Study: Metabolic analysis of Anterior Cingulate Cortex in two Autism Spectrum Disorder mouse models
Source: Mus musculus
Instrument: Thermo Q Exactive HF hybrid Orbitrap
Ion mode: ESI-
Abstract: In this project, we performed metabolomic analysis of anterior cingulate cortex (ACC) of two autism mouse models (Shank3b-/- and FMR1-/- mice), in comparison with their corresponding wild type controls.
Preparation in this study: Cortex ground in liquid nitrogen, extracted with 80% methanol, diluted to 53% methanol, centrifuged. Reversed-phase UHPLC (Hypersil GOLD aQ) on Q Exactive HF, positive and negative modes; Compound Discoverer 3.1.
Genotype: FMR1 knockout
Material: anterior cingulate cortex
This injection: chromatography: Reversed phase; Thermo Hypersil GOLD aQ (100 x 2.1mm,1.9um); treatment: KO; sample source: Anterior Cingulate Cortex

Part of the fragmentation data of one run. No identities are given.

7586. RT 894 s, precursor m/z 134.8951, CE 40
BIG PEAKS:
134.8951
SMALL PEAKS:
120.9780 / 117.9192 / 99.9262 / 66.9286

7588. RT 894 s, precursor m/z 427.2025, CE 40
BIG PEAKS:
182.9793 / 168.9641
MID-SIZE PEAKS:
427.2002 / 395.1746 / 302.2879 / 154.9474
SMALL PEAKS:
374.4458 / 363.1487 / 267.8180 / 200.9896 / 120.9866

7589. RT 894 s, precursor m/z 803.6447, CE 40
BIG PEAKS:
282.2526 / 281.2495 / 255.2338
MID-SIZE PEAKS:
507.3286 / 506.3247 / 78.9592
SMALL PEAKS:
713.3606 / 543.9365 / 352.2097 / 302.2831 / 224.0695 / 152.9969

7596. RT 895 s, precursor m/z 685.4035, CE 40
BIG PEAKS:
625.3810 / 381.1602
MID-SIZE PEAKS:
365.1258 / 363.1493
SMALL PEAKS:
564.5102 / 459.1386 / 441.1266 / 423.1179 / 350.2613 / 302.2820 / 281.2511 / 210.9559 / 199.2569 / 106.8441 / 78.9594 / 56.9115

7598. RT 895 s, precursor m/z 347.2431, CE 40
BIG PEAKS:
302.3075 / 59.0140
MID-SIZE PEAKS:
302.2755 / 290.3235 / 208.1769 / 162.8213 / 83.0062 / 80.9700

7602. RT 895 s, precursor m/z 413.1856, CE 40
BIG PEAKS:
168.9636
MID-SIZE PEAKS:
413.1837 / 154.9476
SMALL PEAKS:
386.0360 / 381.1653 / 363.1499 / 343.1241 / 281.2491 / 272.9409 / 186.9736 / 121.0659 / 108.9964 / 69.9794

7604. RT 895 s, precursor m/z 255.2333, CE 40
BIG PEAKS:
255.2338
SMALL PEAKS:
129.9119

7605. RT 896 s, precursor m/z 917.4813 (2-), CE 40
BIG PEAKS:
917.4816
MID-SIZE PEAKS:
1545.8704 / 1544.8770 / 290.0888
SMALL PEAKS:
1253.7766 / 895.9901 / 895.4833 / 581.1850 / 308.2975 / 291.0936 / 283.2641 / 170.0467 / 168.0668 / 154.0517 / 150.0565 / 142.0516 / 138.0565 / 126.0564

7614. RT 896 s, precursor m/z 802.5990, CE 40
BIG PEAKS:
506.3258 / 281.2493
SMALL PEAKS:
224.0698 / 78.9593

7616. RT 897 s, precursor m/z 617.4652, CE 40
BIG PEAKS:
281.2494

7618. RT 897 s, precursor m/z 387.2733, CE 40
BIG PEAKS:
281.2493 / 105.0175
SMALL PEAKS:
343.1393 / 302.3026 / 282.2539 / 241.1174 / 210.1978 / 143.0376 / 128.1222 / 116.9288 / 104.0213 / 60.9022

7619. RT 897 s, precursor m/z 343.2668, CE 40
BIG PEAKS:
302.3100 / 302.2766 / 177.9031 / 115.9214 / 99.9263 / 79.9294 / 55.0064

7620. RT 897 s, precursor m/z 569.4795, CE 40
BIG PEAKS:
281.2496
MID-SIZE PEAKS:
302.3099 / 302.2700 / 152.9965 / 78.9592
SMALL PEAKS:
494.7282 / 488.4559 / 233.0267 / 73.9548 / 68.0813 / 60.9915

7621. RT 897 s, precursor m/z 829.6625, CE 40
BIG PEAKS:
281.2494
SMALL PEAKS:
547.4017

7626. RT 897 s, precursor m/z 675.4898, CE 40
BIG PEAKS:
281.2494
SMALL PEAKS:
569.4672 / 357.0970 / 302.2743 / 145.0912

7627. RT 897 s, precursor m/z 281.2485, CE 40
BIG PEAKS:
281.2491
SMALL PEAKS:
70.3114

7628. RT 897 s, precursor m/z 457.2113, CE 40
BIG PEAKS:
457.2119 / 281.2495 / 59.0140
SMALL PEAKS:
398.1965 / 386.1977 / 302.2917 / 175.0228 / 90.9333 / 89.9259

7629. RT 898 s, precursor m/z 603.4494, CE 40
BIG PEAKS:
281.2495

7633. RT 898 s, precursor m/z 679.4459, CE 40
BIG PEAKS:
679.4453 / 281.2496
MID-SIZE PEAKS:
302.3055 / 59.0140
SMALL PEAKS:
674.2678 / 302.2708 / 203.1337 / 188.9290 / 94.0767

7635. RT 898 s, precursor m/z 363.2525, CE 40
BIG PEAKS:
281.2494
MID-SIZE PEAKS:
363.2526 / 59.0141

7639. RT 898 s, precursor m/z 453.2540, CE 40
BIG PEAKS:
59.0140
MID-SIZE PEAKS:
393.2304
SMALL PEAKS:
394.8309 / 200.7863 / 174.8400 / 149.0104 / 97.9321 / 93.0190 / 51.0443

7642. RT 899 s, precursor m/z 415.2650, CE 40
BIG PEAKS:
281.2495 / 133.0097
MID-SIZE PEAKS:
282.2531 / 132.0133

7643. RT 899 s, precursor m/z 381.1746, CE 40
BIG PEAKS:
381.1748 / 116.9289 / 99.9261
MID-SIZE PEAKS:
115.9211
SMALL PEAKS:
369.1754 / 100.9340 / 59.0140

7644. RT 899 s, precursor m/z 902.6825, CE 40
BIG PEAKS:
902.6834 / 281.2494
MID-SIZE PEAKS:
282.2517
SMALL PEAKS:
589.1602 / 302.3112 / 302.2697 / 281.2817 / 237.9573 / 124.0329 / 101.1405 / 97.9298

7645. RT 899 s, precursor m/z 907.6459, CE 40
BIG PEAKS:
625.3819 / 381.1602
MID-SIZE PEAKS:
363.1509
SMALL PEAKS:
609.3451 / 365.1284 / 302.2841 / 281.2499 / 210.9568 / 101.1238 / 96.9049 / 68.0036

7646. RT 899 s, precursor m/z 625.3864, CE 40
BIG PEAKS:
381.1603
MID-SIZE PEAKS:
625.3854 / 363.1496
SMALL PEAKS:
609.3534 / 381.2180 / 381.1023 / 365.1283 / 210.9563 / 152.9960

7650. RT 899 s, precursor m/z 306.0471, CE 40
BIG PEAKS:
288.0354 / 175.0212 / 174.0246
MID-SIZE PEAKS:
306.0453 / 244.0298 / 131.0143 / 101.1356 / 84.0898
SMALL PEAKS:
67.0769

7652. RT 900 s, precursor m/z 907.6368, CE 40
BIG PEAKS:
625.3824 / 381.1600
MID-SIZE PEAKS:
363.1507 / 281.2491
SMALL PEAKS:
757.5270 / 569.4744 / 365.1294 / 210.9561 / 172.2071 / 154.9472

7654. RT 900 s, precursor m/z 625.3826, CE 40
BIG PEAKS:
381.1602
MID-SIZE PEAKS:
363.1501
SMALL PEAKS:
381.2179 / 365.1286 / 302.3001 / 210.9568 / 152.9963 / 78.9595

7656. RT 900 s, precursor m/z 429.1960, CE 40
BIG PEAKS:
115.9210
SMALL PEAKS:
429.1955 / 281.2492 / 172.9550 / 116.9290 / 100.9339 / 99.9262

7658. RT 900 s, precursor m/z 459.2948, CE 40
BIG PEAKS:
459.2947
MID-SIZE PEAKS:
373.1854 / 177.0166
SMALL PEAKS:
406.1846 / 387.2002 / 359.1699 / 320.0740 / 302.3083 / 289.0897 / 287.0754 / 282.2535 / 281.2493 / 255.2344 / 214.9146 / 176.0206 / 59.0140 / 51.0360 / 51.0331

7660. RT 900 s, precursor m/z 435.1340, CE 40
BIG PEAKS:
435.1340
MID-SIZE PEAKS:
405.1227 / 265.9387 / 237.8704 / 233.9121 / 152.9960 / 78.9594
SMALL PEAKS:
420.1091 / 387.1126 / 275.9594 / 248.9347 / 238.8774 / 236.8626 / 235.8903 / 178.9113 / 177.9038 / 115.9209 / 99.9262

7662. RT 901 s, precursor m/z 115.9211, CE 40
BIG PEAKS:
115.9210 / 99.9261
SMALL PEAKS:
100.9263

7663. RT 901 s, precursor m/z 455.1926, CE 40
BIG PEAKS:
455.1927 / 99.9262
MID-SIZE PEAKS:
158.9204 / 126.9305 / 115.9211
SMALL PEAKS:
255.2341 / 200.9674 / 199.9606 / 198.9523 / 156.9606 / 143.9335 / 142.9252 / 125.9342 / 116.9292 / 100.9263 / 59.0140

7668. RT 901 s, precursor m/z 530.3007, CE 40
BIG PEAKS:
174.0243
MID-SIZE PEAKS:
201.8611 / 200.8595 / 175.0208 / 143.0175 / 99.9263
SMALL PEAKS:
305.6951 / 231.8007 / 132.9985 / 126.0570

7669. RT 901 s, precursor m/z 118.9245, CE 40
BIG PEAKS:
118.9247
SMALL PEAKS:
101.9308 / 101.9243 / 99.9261 / 77.9528

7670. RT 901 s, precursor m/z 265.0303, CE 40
BIG PEAKS:
133.0095
MID-SIZE PEAKS:
265.0337 / 221.0235 / 134.0091 / 131.0143 / 96.9603
SMALL PEAKS:
260.7968 / 247.0218 / 245.0249 / 142.9248 / 132.0135 / 116.9288

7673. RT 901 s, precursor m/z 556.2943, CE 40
BIG PEAKS:
556.2980
MID-SIZE PEAKS:
142.9256
SMALL PEAKS:
281.2490 / 255.2341 / 198.0254 / 82.9106 / 78.9595

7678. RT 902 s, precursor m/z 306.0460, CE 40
BIG PEAKS:
288.0358 / 175.0210 / 174.0245
MID-SIZE PEAKS:
306.0449 / 302.2947 / 289.0321 / 244.0293 / 131.0141 / 130.0179 / 74.1026
SMALL PEAKS:
179.2192 / 146.0778 / 111.8769 / 54.0276

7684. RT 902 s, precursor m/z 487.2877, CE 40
BIG PEAKS:
131.0142
MID-SIZE PEAKS:
132.0132 / 130.0173
SMALL PEAKS:
307.3419 / 170.9810 / 65.0697 / 60.9930

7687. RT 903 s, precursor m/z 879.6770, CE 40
BIG PEAKS:
331.2648
SMALL PEAKS:
435.0546 / 302.2911 / 112.8764

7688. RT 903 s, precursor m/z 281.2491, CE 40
BIG PEAKS:
281.2492
SMALL PEAKS:
70.3115

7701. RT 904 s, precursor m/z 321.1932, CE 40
BIG PEAKS:
321.1924 / 303.1825 / 76.9703
MID-SIZE PEAKS:
150.9891
SMALL PEAKS:
305.1615 / 302.2998 / 287.1497 / 174.8925 / 136.9740 / 94.9806 / 74.9908

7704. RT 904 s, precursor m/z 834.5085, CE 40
BIG PEAKS:
327.2318 / 78.9593
MID-SIZE PEAKS:
834.5029 / 419.2564 / 302.2883 / 283.2697 / 283.2394 / 152.9965 / 140.0125 / 132.1603

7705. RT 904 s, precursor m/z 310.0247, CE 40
BIG PEAKS:
302.2816 / 292.0154
MID-SIZE PEAKS:
296.2885 / 277.9987 / 72.9520 / 60.0860

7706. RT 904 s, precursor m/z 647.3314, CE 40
BIG PEAKS:
647.3332
MID-SIZE PEAKS:
478.1340 / 314.3831 / 286.3345 / 78.9273

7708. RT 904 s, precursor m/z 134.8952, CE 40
BIG PEAKS:
134.8951
SMALL PEAKS:
99.9263

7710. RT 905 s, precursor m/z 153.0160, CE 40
BIG PEAKS:
133.0097
MID-SIZE PEAKS:
153.0162
SMALL PEAKS:
78.9593

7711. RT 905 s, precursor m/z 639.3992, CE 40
BIG PEAKS:
395.1758
MID-SIZE PEAKS:
639.4009 / 363.1500
SMALL PEAKS:
472.2143 / 472.1260 / 415.3969 / 381.1571 / 379.1474 / 302.2963 / 224.9710 / 78.9600

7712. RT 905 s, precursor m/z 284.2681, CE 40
BIG PEAKS:
284.2685
SMALL PEAKS:
252.2116 / 170.0922 / 126.9434

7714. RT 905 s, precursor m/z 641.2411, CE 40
BIG PEAKS:
581.2186 / 397.1736 / 396.1771 / 78.9594
MID-SIZE PEAKS:
395.1766 / 365.1473 / 364.1489 / 283.2643 / 152.9966 / 51.0137

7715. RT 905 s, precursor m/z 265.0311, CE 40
BIG PEAKS:
133.0095
MID-SIZE PEAKS:
265.0326 / 221.0241 / 131.0141 / 96.9604
SMALL PEAKS:
217.1171 / 156.9219 / 134.0094 / 132.0131 / 113.9219 / 105.9280 / 101.1405 / 89.9464 / 85.9745 / 59.0142

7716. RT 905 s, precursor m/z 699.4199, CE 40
BIG PEAKS:
455.1375 / 395.1735 / 302.2975
MID-SIZE PEAKS:
129.8763

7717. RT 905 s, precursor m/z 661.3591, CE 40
BIG PEAKS:
644.9252 / 554.8183 / 131.9993 / 116.9496

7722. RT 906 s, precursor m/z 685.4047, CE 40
BIG PEAKS:
625.3829 / 381.1599
MID-SIZE PEAKS:
363.1494
SMALL PEAKS:
647.4986 / 647.3712 / 639.3531 / 507.7031 / 459.1338 / 441.1252 / 423.1183 / 365.1279 / 286.9493 / 210.9574 / 79.9210 / 61.9149

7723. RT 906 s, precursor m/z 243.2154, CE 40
BIG PEAKS:
243.2156
MID-SIZE PEAKS:
227.1836 / 142.9254 / 141.9287
SMALL PEAKS:
140.9302 / 89.0427

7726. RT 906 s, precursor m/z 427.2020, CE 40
BIG PEAKS:
182.9791
MID-SIZE PEAKS:
427.2020 / 395.1756 / 363.1479 / 168.9636
SMALL PEAKS:
411.1690 / 392.1242 / 359.9978 / 302.2943 / 241.2603 / 234.8624 / 185.0057 / 165.0887

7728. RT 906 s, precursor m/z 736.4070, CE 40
BIG PEAKS:
649.3688 / 617.3431 / 283.2647 / 152.9964 / 78.9593
MID-SIZE PEAKS:
714.7701 / 432.6504 / 339.0786 / 135.0828 / 99.9344 / 88.9361

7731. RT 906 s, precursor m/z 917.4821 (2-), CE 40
BIG PEAKS:
917.4811
MID-SIZE PEAKS:
1545.8646 / 1544.8748 / 290.0887
SMALL PEAKS:
1253.7782 / 895.4901 / 564.5406 / 308.2966 / 291.0930 / 229.4885 / 229.3624 / 170.0466 / 168.0669 / 154.0518 / 150.0570 / 142.0514 / 138.0569 / 126.0565

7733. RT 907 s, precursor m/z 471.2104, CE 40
BIG PEAKS:
381.1596 / 226.9873 / 208.9771
MID-SIZE PEAKS:
471.2097 / 363.1504 / 210.9564
SMALL PEAKS:
455.1808 / 244.9986 / 227.0112 / 212.9351 / 55.0704

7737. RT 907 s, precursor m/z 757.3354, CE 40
BIG PEAKS:
130.9446 / 115.9211
MID-SIZE PEAKS:
328.6692 / 302.2945
SMALL PEAKS:
183.9769 / 143.1624 / 140.1050 / 108.0584

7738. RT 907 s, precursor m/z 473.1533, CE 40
BIG PEAKS:
473.1515
MID-SIZE PEAKS:
455.1411 / 423.1134 / 383.1593 / 373.1813 / 302.3045 / 228.9844 / 228.9307 / 226.9864 / 172.9594
SMALL PEAKS:
439.1214 / 387.2068 / 227.9873 / 210.9738 / 197.1343

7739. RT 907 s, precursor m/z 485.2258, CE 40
BIG PEAKS:
485.2228 / 395.1747 / 241.0032 / 208.9765
MID-SIZE PEAKS:
363.1514 / 224.9717 / 197.7713 / 76.0851

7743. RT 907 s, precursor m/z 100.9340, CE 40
BIG PEAKS:
99.9262
MID-SIZE PEAKS:
101.0612 / 100.9339 / 100.9261

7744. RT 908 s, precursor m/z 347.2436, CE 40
BIG PEAKS:
59.0140
MID-SIZE PEAKS:
345.0317 / 306.3026 / 236.0963

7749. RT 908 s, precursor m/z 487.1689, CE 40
BIG PEAKS:
487.1691
MID-SIZE PEAKS:
455.1396 / 423.1154 / 302.2788 / 261.8037
SMALL PEAKS:
184.8049

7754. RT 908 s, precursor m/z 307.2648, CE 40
BIG PEAKS:
307.2647
SMALL PEAKS:
307.3486 / 307.3323 / 307.1781 / 307.1585

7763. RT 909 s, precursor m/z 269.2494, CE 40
BIG PEAKS:
269.2494
SMALL PEAKS:
56.9381

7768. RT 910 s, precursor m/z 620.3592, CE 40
BIG PEAKS:
620.3550 / 302.3144 / 302.2740 / 283.2658 / 129.0560 / 78.9591
MID-SIZE PEAKS:
253.0826 / 214.8558 / 151.0298 / 129.9598 / 113.0377 / 99.9018 / 65.9206

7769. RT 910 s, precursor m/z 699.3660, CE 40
BIG PEAKS:
699.3657
MID-SIZE PEAKS:
639.3987 / 625.5101 / 455.2056 / 455.1394 / 395.1763 / 320.0412 / 302.2944 / 256.0783 / 101.0249 / 78.9592

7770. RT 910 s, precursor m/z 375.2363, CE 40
BIG PEAKS:
131.0142
MID-SIZE PEAKS:
302.3031 / 130.0172
SMALL PEAKS:
265.0855 / 216.9559 / 169.0204 / 159.1851 / 101.1403 / 78.9083 / 61.0867

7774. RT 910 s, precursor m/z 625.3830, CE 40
BIG PEAKS:
381.1600
MID-SIZE PEAKS:
625.3824 / 363.1500
SMALL PEAKS:
365.1283 / 302.3099 / 212.9352 / 210.9560

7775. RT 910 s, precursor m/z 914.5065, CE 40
BIG PEAKS:
827.4662 / 283.2650 / 152.9961 / 78.9592
MID-SIZE PEAKS:
914.5125 / 868.3329 / 748.4237 / 518.8265 / 302.2852 / 93.8979

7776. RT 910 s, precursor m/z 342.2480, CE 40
BIG PEAKS:
177.9037 / 99.9264
MID-SIZE PEAKS:
342.2483 / 328.1174 / 302.2965 / 194.9065 / 178.9105 / 176.9329 / 176.8959 / 174.9525 / 173.9452 / 172.9579 / 128.9759 / 115.9210 / 77.0395
